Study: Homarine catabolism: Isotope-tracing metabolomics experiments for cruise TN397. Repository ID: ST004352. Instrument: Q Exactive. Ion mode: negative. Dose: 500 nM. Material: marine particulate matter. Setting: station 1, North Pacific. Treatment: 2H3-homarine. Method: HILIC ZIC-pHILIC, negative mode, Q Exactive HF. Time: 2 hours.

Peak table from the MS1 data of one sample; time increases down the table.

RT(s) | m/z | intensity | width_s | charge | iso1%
5 | 115.0390 | 4.0e5 | 6 | - | -
5 | 63.9914 | 2.4e5 | 5 | - | -
5 | 129.0547 | 2.3e5 | 5 | - | -
5 | 99.9246 | 1.2e5 | 4 | - | -
5 | 161.0460 | 4.7e5 | 3 | - | -
5 | 130.0400 | 4.6e5 | 20 | - | -
5 | 146.0351 | 4.6e5 | 3 | - | -
5 | 133.0397 | 4.3e5 | 3 | - | -
5 | 97.0032 | 4.3e5 | 3 | - | -
5 | 98.0348 | 4.2e5 | 3 | - | -
5 | 112.9982 | 4.0e5 | 5 | - | -
5 | 126.0299 | 4.0e5 | 7 | - | -
5 | 162.0665 | 3.9e5 | 4 | - | -
5 | 178.0616 | 3.9e5 | 4 | - | -
5 | 160.0509 | 3.8e5 | 3 | - | -
5 | 112.0029 | 3.8e5 | 4 | - | -
5 | 101.0345 | 3.6e5 | 3 | - | -
5 | 85.0396 | 3.6e5 | 5 | - | -
5 | 89.0133 | 3.5e5 | 4 | - | -
5 | 179.0568 | 3.4e5 | 4 | - | -
5 | 127.0139 | 3.3e5 | 4 | - | -
5 | 88.0029 | 3.2e5 | 4 | - | -
5 | 187.0619 | 3.2e5 | 3 | - | -
5 | 115.0139 | 3.1e5 | 3 | - | -
5 | 189.0776 | 2.9e5 | 4 | - | -
5 | 191.0568 | 2.8e5 | 4 | - | -
5 | 104.0243 | 2.8e5 | 4 | - | -
5 | 173.0461 | 2.8e5 | 3 | - | -
5 | 137.0458 | 2.8e5 | 3 | - | -
5 | 135.0554 | 2.7e5 | 3 | - | -
5 | 135.0302 | 2.6e5 | 3 | - | -
5 | 132.0194 | 2.5e5 | 3 | - | -
5 | 202.0731 | 2.0e5 | 4 | - | -
5 | 147.0303 | 2.0e5 | 3 | - | -
5 | 124.0394 | 1.7e5 | 5 | - | -
5 | 115.0026 | 1.7e5 | 8 | - | -
5 | 115.0502 | 1.7e5 | 5 | - | -
5 | 162.0301 | 1.6e5 | 3 | - | -
5 | 151.0617 | 1.6e5 | 3 | - | -
5 | 112.0142 | 1.6e5 | 6 | - | -
5 | 84.0443 | 1.4e5 | 9 | - | -
5 | 165.0773 | 1.3e5 | 4 | - | -
5 | 201.0777 | 1.3e5 | 4 | - | -
5 | 94.0399 | 1.1e5 | 4 | - | -
5 | 188.0573 | 1.1e5 | 5 | - | -
5 | 176.0572 | 1.0e5 | 3 | - | -
5 | 119.0353 | 1.0e5 | 5 | - | -
5 | 199.0620 | 9.4e4 | 5 | - | -
5 | 143.0704 | 6.6e4 | 6 | - | -
5 | 128.0094 | 6.2e4 | 8 | - | -
7 | 138.0663 | 4.5e5 | 4 | - | -
7 | 177.0776 | 2.8e5 | 11 | - | -
7 | 158.0352 | 1.8e5 | 4 | - | -
7 | 180.0772 | 1.4e5 | 6 | - | -
7 | 190.0729 | 1.3e5 | 9 | - | -
7 | 115.0291 | 1.0e5 | 4 | - | -
7 | 61.0088 | 1.0e5 | 4 | - | -
7 | 103.0138 | 5.8e4 | 5 | - | -
8 | 117.0181 | 1.8e5 | 13 | - | -
8 | 61.0269 | 5.8e4 | 5 | - | -
8 | 211.9462 | 4.8e4 | 6 | - | -
9 | 209.9487 | 3.6e5 | 10 | - | -
9 | 124.0870 | 3.3e5 | 10 | - | -
9 | 114.9350 | 1.1e5 | 11 | - | -
10 | 246.0573 | 6.8e4 | 8 | - | -
11 | 110.0712 | 6.0e4 | 31 | - | -
11 | 211.0733 | 5.4e4 | 12 | - | -
11 | 155.0354 | 4.5e4 | 16 | - | -
12 | 151.0505 | 3.9e4 | 7 | - | -
13 | 165.0187 | 5.5e4 | 7 | - | -
13 | 473.2831 | 4.2e4 | 19 | - | -
14 | 213.0736 | 1.1e5 | 8 | - | -
14 | 213.0890 | 6.4e4 | 9 | - | -
14 | 196.0624 | 6.0e4 | 18 | - | -
14 | 243.0998 | 4.5e4 | 10 | - | -
15 | 68.0242 | 6.3e4 | 10 | - | -
16 | 222.9699 | 4.0e4 | 16 | - | -
19 | 61.0030 | 1.1e5 | 12 | - | -
19 | 187.0731 | 5.3e4 | 11 | - | -
19 | 91.0389 | 4.7e4 | 29 | - | -
19 | 112.9845 | 4.4e4 | 7 | - | -
19 | 97.0032 | 4.0e4 | 8 | - | -
19 | 82.0480 | 3.8e4 | 9 | - | -
21 | 174.0666 | 5.6e4 | 6 | - | -
22 | 214.0807 | 9.4e4 | 28 | - | -
22 | 117.0910 | 8.4e4 | 57 | - | -
22 | 238.1276 | 5.7e4 | 35 | - | -
22 | 189.0889 | 4.1e4 | 19 | - | -
22 | 147.0557 | 4.1e4 | 6 | - | -
23 | 121.0509 | 4.5e5 | 26 | - | -
23 | 108.0556 | 2.5e5 | 27 | - | -
23 | 111.0188 | 1.6e5 | 6 | - | -
23 | 248.7665 | 5.9e4 | 9 | - | -
23 | 221.1545 | 5.2e4 | 48 | - | -
23 | 230.1046 | 5.1e4 | 7 | - | -
24 | 96.0444 | 4.4e4 | 10 | - | -
28 | 164.0570 | 5.3e4 | 13 | - | -
28 | 214.0786 | 4.8e4 | 9 | - | -
30 | 61.0271 | 1.1e5 | 25 | - | -
30 | 98.9548 | 4.1e4 | 10 | - | -
31 | 156.0559 | 7.4e4 | 31 | - | -
31 | 165.0406 | 4.5e4 | 11 | - | -
32 | 61.9695 | 4.8e4 | 6 | - | -
32 | 249.1779 | 4.3e4 | 5 | - | -
32 | 139.0615 | 3.6e4 | 8 | - | -
33 | 116.9275 | 2.1e5 | 24 | - | -
33 | 111.0189 | 2.1e5 | 12 | - | -
33 | 119.0604 | 1.3e5 | 33 | - | -
33 | 140.0455 | 8.5e4 | 13 | - | -
33 | 183.0669 | 7.0e4 | 30 | - | -
33 | 203.0933 | 6.8e4 | 41 | - | -
33 | 191.0570 | 6.5e4 | 11 | - | -
33 | 158.0715 | 6.3e4 | 26 | - | -
33 | 68.0242 | 5.8e4 | 14 | - | -
33 | 93.0447 | 5.7e4 | 9 | - | -
33 | 116.0340 | 5.4e4 | 7 | - | -
33 | 93.0002 | 4.3e4 | 10 | - | -
33 | 170.0465 | 3.7e4 | 5 | - | -
34 | 130.0400 | 4.7e5 | 14 | - | -
34 | 186.0779 | 2.7e5 | 32 | - | -
34 | 121.0397 | 2.1e5 | 21 | - | -
34 | 235.1212 | 9.5e4 | 49 | - | -
34 | 176.0571 | 7.1e4 | 9 | - | -
34 | 132.0385 | 6.3e4 | 9 | - | -
34 | 149.0824 | 6.3e4 | 51 | - | -
34 | 199.0733 | 6.0e4 | 29 | - | -
34 | 178.0728 | 6.0e4 | 7 | - | -
34 | 179.0568 | 6.0e4 | 7 | - | -
34 | 201.0889 | 5.7e4 | 20 | - | -
34 | 124.0587 | 5.4e4 | 10 | - | -
34 | 99.0552 | 5.2e4 | 8 | - | -
34 | 174.0665 | 5.1e4 | 7 | - | -
34 | 151.0504 | 4.9e4 | 11 | - | -
34 | 154.0613 | 4.9e4 | 23 | - | -
34 | 176.0935 | 4.6e4 | 11 | - | -
34 | 200.0572 | 4.6e4 | 6 | - | -
34 | 96.0444 | 4.3e4 | 7 | - | -
34 | 96.0192 | 4.2e4 | 11 | - | -
34 | 147.0554 | 4.0e4 | 6 | - | -
35 | 139.9371 | 5.3e4 | 36 | - | -
35 | 473.2833 | 4.5e4 | 18 | - | -
35 | 94.0035 | 4.4e4 | 17 | - | -
37 | 112.9844 | 3.6e4 | 13 | - | -
38 | 61.0360 | 9.1e4 | 61 | - | -
38 | 239.1398 | 8.4e4 | 32 | - | -
38 | 170.9961 | 6.1e4 | 41 | - | -
38 | 61.0063 | 4.7e4 | 13 | - | -
38 | 143.0704 | 4.2e4 | 7 | - | -
38 | 311.1688 | 3.7e4 | 7 | - | -
39 | 248.7665 | 6.1e4 | 14 | - | -
39 | 325.1842 | 5.0e4 | 14 | - | -
40 | 284.2678 | 1.5e5 | 31 | - | -
43 | 183.0670 | 6.9e4 | 7 | - | -
44 | 214.0812 | 8.6e4 | 5 | - | -
44 | 176.0823 | 4.0e4 | 8 | - | -
46 | 129.0296 | 5.0e4 | 16 | - | -
48 | 94.0035 | 6.2e4 | 8 | - | -
48 | 125.0710 | 5.6e4 | 47 | - | -
48 | 74.9926 | 4.9e4 | 7 | - | -
48 | 179.0567 | 4.5e4 | 15 | - | -
48 | 249.1787 | 3.9e4 | 8 | - | -
48 | 80.0106 | 3.6e4 | 21 | - | -
49 | 227.2016 | 4.4e4 | 11 | - | -
49 | 337.9061 | 4.0e4 | 11 | - | -
50 | 213.0888 | 8.7e4 | 12 | - | -
50 | 119.0352 | 7.8e4 | 45 | - | -
50 | 96.0444 | 5.4e4 | 37 | - | -
50 | 151.0505 | 4.2e4 | 12 | - | -
50 | 116.0342 | 3.8e4 | 11 | - | -
50 | 154.0613 | 3.7e4 | 7 | - | -
52 | 102.0549 | 1.8e5 | 99 | - | -
52 | 139.9371 | 5.0e4 | 6 | - | -
53 | 108.0556 | 3.0e5 | 15 | - | -
53 | 161.0825 | 1.9e5 | 17 | - | -
53 | 140.0456 | 9.4e4 | 15 | - | -
53 | 134.0588 | 7.7e4 | 68 | - | -
53 | 85.0032 | 7.5e4 | 4 | - | -
53 | 199.0734 | 6.7e4 | 19 | - | -
53 | 146.0544 | 6.4e4 | 15 | - | -
53 | 93.0195 | 6.1e4 | 18 | - | -
53 | 158.0351 | 4.7e4 | 10 | - | -
53 | 189.0889 | 4.5e4 | 8 | - | -
53 | 178.0726 | 4.1e4 | 10 | - | -
53 | 79.9562 | 3.6e4 | 9 | - | -
54 | 210.0783 | 8.0e4 | 26 | - | -
54 | 191.0933 | 7.2e4 | 22 | - | -
54 | 176.0572 | 4.9e4 | 24 | - | -
55 | 93.0276 | 6.8e4 | 12 | - | -
55 | 68.0242 | 6.3e4 | 10 | - | -
55 | 224.0940 | 4.6e4 | 7 | - | -
55 | 159.0305 | 4.0e4 | 9 | - | -
56 | 109.0508 | 9.8e4 | 15 | - | -
56 | 117.0447 | 6.2e4 | 37 | - | -
56 | 134.0544 | 5.3e4 | 10 | - | -
56 | 124.0551 | 4.7e4 | 9 | - | -
56 | 115.0058 | 4.2e4 | 9 | - | -
56 | 213.0736 | 1.2e5 | 6 | - | -
56 | 114.9352 | 1.1e5 | 50 | - | -
56 | 239.1129 | 4.8e4 | 71 | - | -
56 | 114.0550 | 3.9e4 | 7 | - | -
57 | 96.9590 | 4.6e5 | 60 | - | -
57 | 225.0891 | 1.2e5 | 13 | - | -
57 | 147.0304 | 6.5e4 | 34 | - | -
57 | 112.0393 | 5.6e4 | 34 | - | -
57 | 178.0615 | 5.4e4 | 11 | - | -
57 | 134.0462 | 4.1e4 | 13 | - | -
57 | 123.0301 | 4.0e4 | 8 | - | -
60 | 61.9864 | 9.0e4 | 7 | - | -
60 | 336.3275 | 7.0e4 | 57 | - | -
60 | 201.0889 | 5.3e4 | 8 | - | -
61 | 214.0805 | 9.4e4 | 14 | - | -
63 | 85.0031 | 4.9e4 | 5 | - | -
63 | 115.0138 | 3.7e4 | 26 | - | -
64 | 61.0049 | 9.4e4 | 9 | - | -
65 | 97.0396 | 3.5e5 | 48 | - | -
65 | 61.0012 | 3.2e5 | 6 | - | -
65 | 104.0243 | 1.9e5 | 6 | - | -
65 | 96.0192 | 6.5e4 | 17 | - | -
65 | 137.0711 | 5.5e4 | 16 | - | -
66 | 176.0823 | 6.0e4 | 13 | - | -
66 | 143.0354 | 4.9e4 | 14 | - | -
69 | 249.1780 | 6.0e4 | 12 | - | -
69 | 169.0513 | 5.9e4 | 28 | - | -
69 | 148.0701 | 4.0e4 | 9 | - | -
69 | 178.0728 | 3.6e4 | 11 | - | -
70 | 95.9749 | 7.0e4 | 12 | - | -
70 | 99.0553 | 4.3e4 | 17 | - | -
71 | 61.0269 | 9.5e4 | 19 | - | -
72 | 429.0730 | 7.7e4 | 7 | - | -
72 | 228.0887 | 6.8e4 | 27 | - | -
72 | 83.0432 | 6.4e4 | 15 | - | -
72 | 211.0733 | 5.4e4 | 16 | - | -
72 | 91.0389 | 5.4e4 | 33 | - | -
72 | 238.1276 | 5.0e4 | 31 | - | -
72 | 200.0574 | 4.4e4 | 11 | - | -
73 | 227.1049 | 4.7e4 | 5 | - | -
73 | 79.9561 | 4.4e4 | 14 | - | -
74 | 298.9431 | 4.0e5 | 6 | - | -
74 | 135.0553 | 1.1e5 | 12 | - | -
74 | 201.0778 | 7.3e4 | 41 | - | -
75 | 351.0450 | 3.6e5 | 7 | - | -
75 | 365.0607 | 1.6e5 | 8 | - | -
75 | 445.2114 | 5.8e4 | 5 | - | -
75 | 379.0764 | 5.7e4 | 6 | - | -
75 | 172.0703 | 3.8e4 | 7 | - | -
76 | 315.0639 | 2.4e5 | 7 | - | -
76 | 61.0025 | 2.0e5 | 8 | - | -
76 | 349.2022 | 1.9e5 | 11 | - | -
76 | 329.0800 | 4.0e4 | 4 | - | -
77 | 301.0482 | 3.9e5 | 6 | 1 | 8
77 | 158.0464 | 1.0e5 | 11 | - | -
77 | 196.0624 | 6.1e4 | 40 | - | -
77 | 331.1555 | 6.0e4 | 14 | - | -
77 | 248.7663 | 5.8e4 | 5 | - | -
77 | 331.0587 | 5.7e4 | 7 | - | -
77 | 143.0352 | 4.6e4 | 9 | - | -
77 | 151.0505 | 4.5e4 | 5 | - | -
77 | 131.0434 | 4.1e4 | 9 | - | -
77 | 90.0086 | 3.4e5 | 12 | - | -
77 | 287.0326 | 1.9e5 | 6 | - | -
77 | 387.1698 | 1.2e5 | 7 | - | -
77 | 335.1867 | 8.7e4 | 15 | - | -
77 | 79.0290 | 7.6e4 | 12 | - | -
77 | 309.1709 | 6.7e4 | 7 | - | -
77 | 155.0354 | 6.3e4 | 11 | - | -
77 | 241.1445 | 5.4e4 | 8 | - | -
77 | 321.1710 | 4.0e4 | 12 | - | -
78 | 213.0735 | 9.3e4 | 13 | - | -
78 | 168.9887 | 4.5e4 | 5 | - | -
78 | 227.0153 | 4.1e4 | 8 | - | -
78 | 337.1661 | 4.1e4 | 16 | - | -
79 | 199.1699 | 2.5e5 | 7 | 1 | 15
79 | 61.0270 | 8.9e4 | 7 | - | -
79 | 251.0514 | 8.4e4 | 6 | - | -
79 | 239.1287 | 7.6e4 | 11 | - | -
79 | 227.2015 | 7.2e4 | 13 | - | -
79 | 93.0276 | 6.0e4 | 21 | - | -
79 | 315.1607 | 5.7e4 | 15 | - | -
79 | 110.0712 | 4.8e4 | 12 | - | -
79 | 285.1131 | 4.2e4 | 7 | - | -
79 | 323.1867 | 4.1e4 | 6 | - | -
79 | 158.0350 | 3.9e4 | 8 | - | -
80 | 293.1761 | 2.9e5 | 7 | - | -
80 | 347.1865 | 7.0e4 | 20 | - | -
80 | 274.0486 | 6.1e4 | 9 | - | -
80 | 221.1545 | 5.5e4 | 69 | - | -
80 | 269.2125 | 5.2e4 | 6 | - | -
80 | 343.1555 | 4.5e4 | 6 | - | -
80 | 350.2056 | 4.5e4 | 9 | - | -
80 | 317.1396 | 3.7e4 | 8 | - | -
81 | 401.0881 | 1.4e5 | 8 | - | -
81 | 203.0132 | 1.3e5 | 6 | - | -
81 | 331.1920 | 7.0e4 | 14 | - | -
81 | 351.1817 | 6.0e4 | 11 | - | -
81 | 61.0049 | 5.2e4 | 13 | - | -
82 | 179.0707 | 2.4e5 | 6 | - | -
82 | 329.1278 | 1.4e5 | 6 | - | -
82 | 139.0167 | 1.3e5 | 6 | - | -
82 | 171.0091 | 1.3e5 | 5 | - | -
82 | 119.0103 | 8.3e4 | 6 | - | -
82 | 61.0368 | 8.2e4 | 19 | - | -
82 | 363.1818 | 7.0e4 | 9 | - | -
82 | 187.1334 | 7.0e4 | 12 | - | -
82 | 333.1711 | 6.4e4 | 13 | - | -
82 | 329.1393 | 6.2e4 | 9 | - | -
82 | 61.2216 | 5.5e4 | 6 | - | -
82 | 207.0658 | 5.5e4 | 10 | - | -
82 | 317.1759 | 4.6e4 | 9 | - | -
82 | 215.0093 | 4.5e4 | 7 | - | -
82 | 129.0548 | 4.4e4 | 15 | - | -
82 | 115.0026 | 4.3e4 | 7 | - | -
83 | 162.9816 | 2.4e5 | 5 | - | -
83 | 185.1540 | 8.4e4 | 6 | - | -
84 | 118.9914 | 7.6e4 | 4 | - | -
84 | 349.1659 | 6.8e4 | 12 | - | -
84 | 213.1493 | 6.2e4 | 10 | - | -
84 | 313.1448 | 5.9e4 | 12 | - | -
84 | 319.1554 | 5.6e4 | 11 | - | -
84 | 345.1710 | 5.3e4 | 14 | - | -
84 | 115.0057 | 4.4e4 | 18 | - | -
84 | 61.0098 | 4.2e4 | 6 | - | -
84 | 505.2290 | 3.8e4 | 6 | - | -
85 | 173.1176 | 1.8e5 | 6 | - | -
85 | 225.1131 | 1.2e5 | 7 | - | -
85 | 417.1769 | 5.9e4 | 8 | - | -
86 | 97.0396 | 4.6e5 | 4 | - | -
86 | 65.9974 | 3.6e5 | 5 | - | -
86 | 107.0240 | 3.3e5 | 60 | - | -
86 | 108.0192 | 3.1e5 | 5 | - | -
86 | 67.0289 | 2.9e5 | 5 | - | -
86 | 121.0397 | 2.6e5 | 4 | - | -
86 | 134.0714 | 2.4e5 | 5 | - | -
86 | 84.0191 | 2.1e5 | 4 | - | -
86 | 112.0506 | 2.0e5 | 5 | - | -
86 | 148.0619 | 1.5e5 | 8 | - | -
86 | 160.0620 | 1.5e5 | 6 | - | -
86 | 94.0399 | 1.4e5 | 8 | - | -
86 | 151.0617 | 1.3e5 | 8 | - | -
86 | 117.0191 | 1.2e5 | 4 | - | -
86 | 140.0456 | 1.2e5 | 5 | - | -
86 | 164.0457 | 1.1e5 | 4 | - | -
86 | 94.0035 | 1.1e5 | 7 | - | -
86 | 133.0590 | 1.1e5 | 8 | - | -
86 | 93.0192 | 9.9e4 | 5 | - | -
86 | 150.0299 | 9.6e4 | 6 | - | -
86 | 123.0189 | 9.3e4 | 6 | - | -
86 | 96.0192 | 7.8e4 | 14 | - | -
86 | 176.0823 | 7.4e4 | 50 | - | -
86 | 126.0299 | 7.1e4 | 34 | - | -
86 | 199.1335 | 6.7e4 | 8 | - | -
86 | 176.0572 | 6.6e4 | 11 | - | -
86 | 137.0539 | 4.9e4 | 26 | - | -
86 | 85.0031 | 4.9e4 | 26 | - | -
86 | 459.1873 | 4.8e4 | 6 | - | -
86 | 230.1047 | 4.5e4 | 8 | - | -
86 | 129.0296 | 3.7e4 | 13 | - | -
87 | 365.1971 | 6.2e4 | 24 | - | -
87 | 300.9796 | 5.3e4 | 7 | - | -
87 | 277.1447 | 3.9e4 | 9 | - | -
88 | 173.0049 | 2.9e5 | 7 | - | -
88 | 199.0971 | 1.9e5 | 6 | - | -
88 | 129.0147 | 1.4e5 | 6 | - | -
88 | 136.9474 | 4.0e4 | 6 | - | -
88 | 227.0098 | 3.7e4 | 13 | - | -
89 | 61.0362 | 9.4e4 | 49 | - | -
89 | 115.0137 | 4.4e4 | 12 | - | -
89 | 159.1019 | 1.1e5 | 6 | - | -
89 | 177.0914 | 1.0e5 | 8 | - | -
89 | 225.0071 | 9.4e4 | 7 | - | -
89 | 271.0858 | 8.5e4 | 5 | - | -
90 | 311.1864 | 1.4e5 | 10 | - | -
91 | 173.0224 | 2.7e5 | 6 | - | -
91 | 179.0343 | 1.9e5 | 7 | - | -
91 | 141.0910 | 5.0e4 | 7 | - | -
91 | 134.8936 | 4.3e4 | 5 | - | -
92 | 210.1077 | 6.9e4 | 8 | - | -
92 | 185.1178 | 6.2e4 | 17 | - | -
92 | 371.1351 | 6.0e4 | 5 | - | -
92 | 248.7664 | 4.0e4 | 5 | - | -
93 | 198.0782 | 1.9e5 | 6 | - | -
93 | 184.0623 | 1.3e5 | 9 | - | -
93 | 117.0196 | 1.1e5 | 7 | - | -
93 | 61.0039 | 1.0e5 | 7 | - | -
93 | 119.0352 | 9.5e4 | 10 | - | -
93 | 156.0559 | 9.1e4 | 12 | - | -
93 | 155.0351 | 7.7e4 | 18 | - | -
93 | 146.0544 | 7.6e4 | 16 | - | -
93 | 218.1044 | 6.4e4 | 8 | - | -
93 | 93.0274 | 4.6e4 | 6 | - | -
93 | 141.0659 | 4.4e4 | 13 | - | -
94 | 185.0814 | 2.9e5 | 6 | - | -
94 | 214.9684 | 2.0e5 | 7 | - | -
94 | 291.1605 | 1.7e5 | 8 | - | -
94 | 419.2079 | 1.4e5 | 12 | - | -
94 | 242.1762 | 1.4e5 | 8 | - | -
94 | 165.0186 | 1.3e5 | 7 | - | -
94 | 108.0385 | 1.1e5 | 14 | - | -
94 | 435.1876 | 7.7e4 | 7 | - | -
94 | 505.1932 | 5.8e4 | 12 | - | -
94 | 125.0710 | 5.3e4 | 28 | - | -
